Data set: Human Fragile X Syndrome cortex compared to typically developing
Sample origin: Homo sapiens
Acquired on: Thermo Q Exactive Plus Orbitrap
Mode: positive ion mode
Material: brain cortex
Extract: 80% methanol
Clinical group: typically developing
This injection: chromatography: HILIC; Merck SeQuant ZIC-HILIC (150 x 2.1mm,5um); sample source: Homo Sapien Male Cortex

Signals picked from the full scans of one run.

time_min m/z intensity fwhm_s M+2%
3.35 354.213 4.1e4 35 -
3.37 132.048 5.2e5 20 -
3.37 281.149 1.3e5 54 -
3.37 115.050 1.1e5 16 -
3.37 212.087 9.5e4 19 -
3.37 212.106 6.6e4 44 -
3.37 122.072 4.9e4 36 -
3.37 190.053 4.3e4 17 -
3.37 209.102 4.0e4 13 -
3.40 119.086 4.4e5 13 -
3.40 102.038 1.9e5 28 -
3.40 149.046 1.3e5 28 -
3.40 286.958 8.6e4 132 -
3.40 147.076 6.6e4 33 -
3.40 155.107 4.1e4 20 -
3.40 118.083 4.0e4 26 -
3.40 382.160 3.9e4 19 -
3.42 156.158 1.8e5 44 -
3.42 102.055 6.8e4 110 -
3.42 115.095 6.0e4 78 -
3.42 919.992 4.8e4 10 -
3.44 232.027 5.5e4 7 -
3.44 253.128 4.8e4 17 -
3.44 223.096 4.6e4 13 -
3.44 383.228 3.4e4 10 -
3.44 148.060 3.1e4 10 -
3.47 212.084 9.5e4 44 -
3.47 190.071 5.9e4 48 -
3.47 163.054 4.6e4 33 -
3.47 180.067 4.1e4 26 -
3.47 152.054 3.9e4 22 -
3.49 183.186 2.4e5 46 -
3.49 437.164 7.5e4 28 -
3.49 138.055 6.8e4 74 -
3.49 229.118 6.4e4 54 -
3.49 933.506 5.5e4 28 -
3.49 126.055 5.2e4 46 -
3.49 176.020 4.8e4 31 -
3.49 298.274 4.7e4 12 -
3.49 226.180 4.1e4 35 -
3.49 173.038 3.9e4 12 -
3.49 134.071 3.9e4 10 -
3.49 182.118 3.0e4 12 -
3.52 168.069 2.6e5 9 -
3.52 558.560 2.0e5 9 -
3.52 530.529 1.5e5 10 -
3.52 140.011 7.3e4 148 -
3.54 128.082 4.1e5 22 -
3.54 284.197 2.1e5 120 -
3.54 118.082 6.7e4 55 -
3.54 183.101 6.7e4 62 -
3.54 186.076 5.0e4 49 -
3.54 85.051 4.6e4 26 -
3.54 136.087 4.4e4 19 -
3.54 169.086 4.2e4 29 -
3.54 186.222 4.1e4 19 -
3.54 222.112 4.0e4 17 -
3.54 206.048 3.8e4 45 -
3.56 244.154 1.1e5 51 -
3.56 204.087 6.7e4 33 -
3.56 152.065 6.0e4 39 -
3.56 126.066 4.8e4 39 -
3.56 187.096 4.6e4 22 -
3.56 139.087 4.1e4 10 -
3.56 195.088 4.0e4 38 -
3.61 224.914 1.7e5 16 -
3.61 154.061 1.6e5 28 -
3.61 400.243 7.3e4 126 -
3.61 185.092 4.8e4 33 -
3.64 134.081 2.1e5 23 -
3.64 253.118 2.0e5 62 -
3.64 149.060 5.3e4 42 -
3.64 132.011 4.1e4 12 -
3.64 171.142 3.3e4 22 -
3.66 142.086 4.5e5 32 -
3.66 172.112 3.9e5 7 -
3.66 103.956 3.6e5 12 -
3.66 280.036 1.0e5 13 -
3.66 286.103 7.7e4 26 -
3.66 316.284 7.6e4 84 -
3.66 114.062 3.6e4 17 -
3.69 152.071 4.6e5 23 -
3.69 234.153 1.4e5 51 -
3.69 106.087 1.2e5 32 -
3.69 399.127 8.1e4 35 -
3.69 202.122 5.0e4 26 -
3.69 278.247 4.8e4 38 -
3.69 280.263 4.0e4 19 -
3.69 210.028 3.9e4 32 -
3.71 121.040 1.0e5 28 -
3.71 200.038 8.8e4 36 -
3.71 178.035 6.7e4 88 -
3.71 276.134 4.5e4 54 -
3.71 289.139 3.7e4 9 -
3.71 285.200 3.7e4 12 -
3.71 231.251 3.4e4 15 -
3.73 166.097 4.9e4 12 -
3.76 119.086 4.3e5 6 -
3.76 303.145 1.6e5 58 -
3.76 153.091 4.3e4 12 -
